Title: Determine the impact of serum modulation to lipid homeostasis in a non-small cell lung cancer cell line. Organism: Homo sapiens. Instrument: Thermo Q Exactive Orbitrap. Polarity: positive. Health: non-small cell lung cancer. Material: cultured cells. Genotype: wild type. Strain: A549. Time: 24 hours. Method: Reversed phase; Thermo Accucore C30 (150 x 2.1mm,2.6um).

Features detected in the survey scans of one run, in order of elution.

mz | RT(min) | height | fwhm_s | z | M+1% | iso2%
1053.864 | 23.68 | 1.2e5 | 6 | - | - | -
1167.822 | 23.69 | 5.2e5 | 6 | 1 | 42 | -
955.772 | 23.69 | 3.1e5 | 7 | - | - | -
1165.824 | 23.69 | 2.7e5 | 7 | 2 | 164 | -
1035.877 | 23.69 | 1.4e5 | 16 | 1 | 55 | 74
912.798 | 23.69 | 1.3e5 | 7 | - | - | -
541.291 | 23.69 | 1.1e5 | 10 | - | - | -
952.755 | 23.69 | 1.1e5 | 3 | - | - | -
929.756 | 23.70 | 5.0e5 | 7 | - | - | -
906.751 | 23.70 | 4.6e5 | 12 | 1 | 79 | -
948.739 | 23.70 | 3.6e5 | 8 | 1 | 64 | 57
911.766 | 23.70 | 1.4e5 | 9 | - | - | -
890.832 | 23.70 | 1.2e5 | 2 | - | - | -
269.068 | 23.70 | 1.1e5 | 54 | - | - | -
936.779 | 23.71 | 3.7e5 | 5 | 1 | 63 | 91
944.867 | 23.71 | 1.8e5 | 7 | - | - | -
944.804 | 23.71 | 1.6e5 | 4 | - | - | -
945.729 | 23.71 | 1.5e5 | 7 | - | - | -
893.809 | 23.71 | 1.4e5 | 6 | - | - | -
905.747 | 23.71 | 1.3e5 | 5 | - | - | -
895.816 | 23.71 | 1.3e5 | 9 | 1 | 65 | -
947.877 | 23.71 | 1.2e5 | 5 | - | - | -
1167.322 | 23.72 | 5.0e5 | 6 | 1 | 53 | -
940.791 | 23.72 | 2.9e5 | 6 | 1 | 60 | 80
918.790 | 23.72 | 1.5e5 | 5 | - | - | -
1165.324 | 23.72 | 1.3e5 | 5 | - | - | -
1250.303 | 23.72 | 1.1e5 | 5 | - | - | -
965.826 | 23.73 | 7.1e5 | 9 | 1 | 68 | 59
872.769 | 23.73 | 5.7e5 | 7 | 1 | 63 | -
903.741 | 23.73 | 2.5e5 | 10 | - | - | -
945.870 | 23.73 | 1.9e5 | 7 | - | - | -
343.105 | 23.73 | 1.4e5 | 151 | - | - | -
913.773 | 23.73 | 1.2e5 | 5 | - | - | -
962.817 | 23.74 | 1.8e5 | 7 | 1 | 86 | 67
956.805 | 23.74 | 1.7e5 | 5 | - | - | -
909.761 | 23.74 | 1.6e5 | 10 | - | - | -
969.840 | 23.74 | 1.2e5 | 11 | - | - | -
919.855 | 23.75 | 4.6e5 | 6 | 1 | 46 | 63
329.211 | 23.75 | 1.3e5 | 194 | - | - | -
481.156 | 23.75 | 1.3e5 | 162 | - | - | -
1350.371 | 23.75 | 1.2e5 | 22 | - | - | -
915.842 | 23.76 | 8.9e5 | 6 | 1 | 57 | 68
914.777 | 23.76 | 2.4e5 | 7 | 1 | 46 | 77
922.725 | 23.76 | 1.5e5 | 10 | - | - | -
923.868 | 23.76 | 1.4e5 | 5 | - | - | -
607.547 | 23.76 | 1.3e5 | 6 | - | - | -
870.781 | 23.76 | 1.2e5 | 11 | - | - | -
882.750 | 23.77 | 9.5e5 | 17 | 1 | 57 | 38
947.838 | 23.77 | 2.5e5 | 8 | 1 | 63 | 72
910.763 | 23.77 | 2.2e5 | 10 | - | - | -
867.771 | 23.77 | 1.6e5 | 15 | - | - | -
864.761 | 23.78 | 5.0e5 | 11 | 1 | 54 | -
853.726 | 23.78 | 4.7e5 | 13 | - | - | -
860.748 | 23.78 | 4.5e5 | 11 | 1 | 72 | -
578.511 | 23.78 | 3.6e5 | 11 | 1 | 52 | -
880.742 | 23.78 | 2.5e5 | 16 | 1 | 68 | -
873.852 | 23.78 | 2.4e5 | 12 | 1 | 51 | -
869.839 | 23.79 | 5.9e5 | 13 | - | - | -
872.708 | 23.79 | 2.6e5 | 13 | 1 | 70 | -
898.725 | 23.79 | 1.9e5 | 18 | 1 | 78 | -
991.842 | 23.79 | 1.7e5 | 7 | - | - | -
1083.894 | 23.79 | 1.7e5 | 5 | - | - | -
470.259 | 23.79 | 1.3e5 | 25 | - | - | -
577.518 | 23.79 | 1.3e5 | 9 | - | - | -
554.503 | 23.79 | 1.2e5 | 5 | - | - | -
269.189 | 23.79 | 1.1e5 | 20 | - | - | -
936.800 | 23.80 | 4.5e5 | 6 | 1 | 76 | -
436.217 | 23.80 | 3.4e5 | 980 | - | - | -
606.544 | 23.80 | 2.2e5 | 11 | - | - | -
869.699 | 23.80 | 1.2e5 | 6 | - | - | -
862.754 | 23.81 | 4.8e5 | 11 | 1 | 59 | -
871.846 | 23.81 | 4.1e5 | 13 | 1 | 54 | -
1057.878 | 23.81 | 3.7e5 | 8 | 1 | 77 | -
866.768 | 23.81 | 3.3e5 | 13 | - | - | -
549.487 | 23.81 | 1.7e5 | 10 | - | - | -
1054.868 | 23.81 | 1.5e5 | 5 | - | - | -
944.765 | 23.81 | 1.2e5 | 5 | - | - | -
836.739 | 23.82 | 3.9e5 | 10 | 1 | 72 | -
984.796 | 23.82 | 3.4e5 | 10 | 1 | 65 | 81
1055.872 | 23.82 | 3.1e5 | 7 | 1 | 71 | -
842.760 | 23.82 | 2.9e5 | 10 | 1 | 49 | 75
558.517 | 23.82 | 1.5e5 | 6 | - | - | -
575.501 | 23.82 | 1.4e5 | 8 | - | - | -
571.303 | 23.83 | 5.9e5 | 984 | - | - | -
830.720 | 23.83 | 5.8e5 | 7 | 1 | 63 | 52
847.837 | 23.83 | 4.7e5 | 9 | 1 | 46 | 62
838.746 | 23.83 | 4.6e5 | 9 | 1 | 55 | 78
552.497 | 23.83 | 3.7e5 | 9 | 1 | 46 | -
870.843 | 23.83 | 3.2e5 | 13 | - | - | -
854.729 | 23.83 | 2.6e5 | 14 | - | - | -
945.832 | 23.83 | 2.6e5 | 10 | 1 | 59 | -
572.326 | 23.83 | 2.3e5 | 443 | - | - | -
868.775 | 23.83 | 2.2e5 | 12 | 1 | 53 | -
912.800 | 23.83 | 2.1e5 | 10 | - | - | -
981.785 | 23.83 | 1.4e5 | 5 | - | - | -
556.509 | 23.83 | 1.2e5 | 6 | - | - | -
600.467 | 23.83 | 1.2e5 | 9 | - | - | -
450.232 | 23.83 | 1.2e5 | 10 | - | - | -
586.549 | 23.83 | 1.2e5 | 4 | - | - | -
442.337 | 23.83 | 5.3e5 | 985 | - | - | -
834.733 | 23.83 | 3.2e5 | 9 | 1 | 79 | -
989.874 | 23.83 | 2.9e5 | 14 | - | - | -
1059.885 | 23.83 | 2.6e5 | 7 | 1 | 53 | 51
919.821 | 23.83 | 2.4e5 | 9 | 1 | 59 | 88
846.693 | 23.83 | 1.3e5 | 6 | - | - | -
1053.866 | 23.83 | 1.1e5 | 5 | - | - | -
915.810 | 23.84 | 7.4e5 | 10 | 1 | 65 | 60
580.528 | 23.84 | 3.0e5 | 10 | 1 | 49 | -
827.711 | 23.84 | 2.5e5 | 9 | 1 | 58 | -
923.828 | 23.84 | 1.6e5 | 5 | - | - | -
964.801 | 23.84 | 1.5e5 | 7 | - | - | -
846.773 | 23.84 | 1.5e5 | 9 | - | - | -
413.120 | 23.84 | 1.1e5 | 10 | - | - | -
913.796 | 23.85 | 5.1e5 | 6 | 1 | 75 | -
821.822 | 23.85 | 2.8e5 | 7 | 1 | 49 | 80
923.837 | 23.85 | 2.0e5 | 8 | - | - | -
968.814 | 23.85 | 1.6e5 | 6 | - | - | -
886.785 | 23.85 | 1.5e5 | 6 | - | - | -
805.768 | 23.86 | 9.8e5 | 6 | 1 | 70 | 108
809.782 | 23.86 | 9.4e5 | 7 | 1 | 59 | 93
799.748 | 23.86 | 8.6e5 | 6 | 1 | 62 | 58
817.809 | 23.86 | 5.5e5 | 7 | 1 | 49 | 62
1202.832 | 23.86 | 3.2e5 | 7 | 2 | 212 | -
961.792 | 23.86 | 2.7e5 | 9 | 1 | 82 | 46
909.769 | 23.86 | 2.7e5 | 17 | - | - | -
885.760 | 23.86 | 1.9e5 | 17 | - | - | -
1010.873 | 23.86 | 1.7e5 | 23 | - | - | -
897.822 | 23.86 | 1.4e5 | 7 | - | - | -
523.471 | 23.86 | 1.3e5 | 5 | - | - | -
394.196 | 23.86 | 1.2e5 | 36 | - | - | -
763.594 | 23.86 | 1.2e5 | 57 | - | - | -
813.795 | 23.87 | 8.2e5 | 6 | 1 | 59 | 89
803.761 | 23.87 | 7.1e5 | 6 | 1 | 67 | -
629.194 | 23.87 | 2.9e5 | 912 | - | - | -
801.693 | 23.87 | 2.2e5 | 7 | 1 | 58 | -
974.755 | 23.87 | 2.0e5 | 9 | 1 | 57 | -
990.878 | 23.87 | 1.9e5 | 23 | - | - | -
892.845 | 23.87 | 1.9e5 | 17 | - | - | -
971.885 | 23.87 | 1.2e5 | 3 | - | - | -
1206.330 | 23.88 | 2.3e5 | 9 | - | - | -
886.762 | 23.88 | 2.1e5 | 18 | - | - | -
957.777 | 23.88 | 1.9e5 | 7 | - | - | -
966.806 | 23.88 | 1.6e5 | 7 | - | - | -
892.806 | 23.88 | 1.5e5 | 17 | 1 | 73 | -
287.200 | 23.88 | 1.1e5 | 36 | - | - | -
941.857 | 23.89 | 7.0e5 | 6 | 1 | 63 | 65
940.854 | 23.89 | 6.9e5 | 7 | - | - | -
879.741 | 23.89 | 3.4e5 | 15 | - | - | -
895.815 | 23.89 | 1.7e5 | 7 | - | - | -
704.210 | 23.89 | 1.6e5 | 99 | - | - | -
892.783 | 23.89 | 1.5e5 | 7 | - | - | -
922.830 | 23.89 | 1.4e5 | 6 | - | - | -
937.786 | 23.89 | 1.2e5 | 10 | - | - | -
942.799 | 23.89 | 1.1e5 | 6 | - | - | -
938.847 | 23.90 | 1.1e6 | 7 | - | - | -
1007.863 | 23.90 | 7.4e5 | 13 | 1 | 59 | 52
642.323 | 23.90 | 3.2e5 | 962 | - | - | -
945.871 | 23.90 | 3.1e5 | 6 | 1 | 57 | 67
893.848 | 23.90 | 2.3e5 | 16 | 1 | 55 | 65
890.776 | 23.90 | 1.8e5 | 18 | - | - | -
938.786 | 23.90 | 1.7e5 | 7 | - | - | -
604.527 | 23.90 | 1.4e5 | 6 | - | - | -
604.348 | 23.90 | 1.2e5 | 147 | - | - | -
891.840 | 23.91 | 4.0e5 | 17 | - | - | -
888.770 | 23.91 | 2.1e5 | 11 | - | - | -
940.792 | 23.91 | 1.4e5 | 5 | - | - | -
538.145 | 23.91 | 1.3e5 | 204 | - | - | -
497.258 | 23.91 | 1.1e5 | 5 | - | - | -
948.739 | 23.92 | 1.7e5 | 5 | - | - | -
588.353 | 23.95 | 1.1e5 | 35 | - | - | -
919.856 | 23.95 | 1.1e5 | 4 | - | - | -
248.058 | 23.96 | 1.1e5 | 32 | - | - | -
840.784 | 23.98 | 2.2e5 | 9 | - | - | -
537.535 | 23.98 | 1.1e5 | 24 | - | - | -
841.787 | 24.01 | 1.6e5 | 5 | 1 | 77 | 95
967.842 | 24.03 | 4.6e5 | 13 | 1 | 64 | -
905.757 | 24.03 | 1.7e5 | 22 | - | - | -
911.776 | 24.03 | 1.4e5 | 8 | - | - | -
350.326 | 24.03 | 1.2e5 | 37 | - | - | -
908.766 | 24.04 | 4.0e5 | 20 | - | - | -
1239.842 | 24.04 | 2.2e5 | 9 | 2 | 165 | -
964.833 | 24.05 | 1.3e5 | 8 | - | - | -
813.766 | 24.05 | 1.2e5 | 8 | - | - | -
812.762 | 24.05 | 1.1e5 | 8 | - | - | -
942.830 | 24.06 | 4.8e5 | 10 | 1 | 93 | 54
914.761 | 24.06 | 2.7e5 | 6 | 1 | 62 | -
594.550 | 24.07 | 2.1e5 | 6 | 1 | 47 | -
1028.863 | 24.07 | 1.4e5 | 22 | - | - | -
947.847 | 24.08 | 1.4e5 | 10 | 1 | 56 | 88
399.250 | 24.08 | 1.3e5 | 43 | - | - | -
985.800 | 24.09 | 1.8e5 | 9 | - | - | -
994.860 | 24.09 | 1.6e5 | 15 | - | - | -
918.823 | 24.09 | 1.2e5 | 6 | - | - | -
1054.877 | 24.09 | 1.1e5 | 5 | 1 | 93 | -
888.801 | 24.10 | 6.4e5 | 13 | 1 | 73 | -
1059.894 | 24.10 | 3.0e5 | 8 | 1 | 62 | 64
896.766 | 24.10 | 2.5e5 | 8 | 1 | 51 | -
1057.888 | 24.10 | 2.1e5 | 9 | 1 | 88 | -
1033.879 | 24.11 | 4.0e5 | 23 | 1 | 56 | 64
322.174 | 24.11 | 1.5e5 | 42 | - | - | -
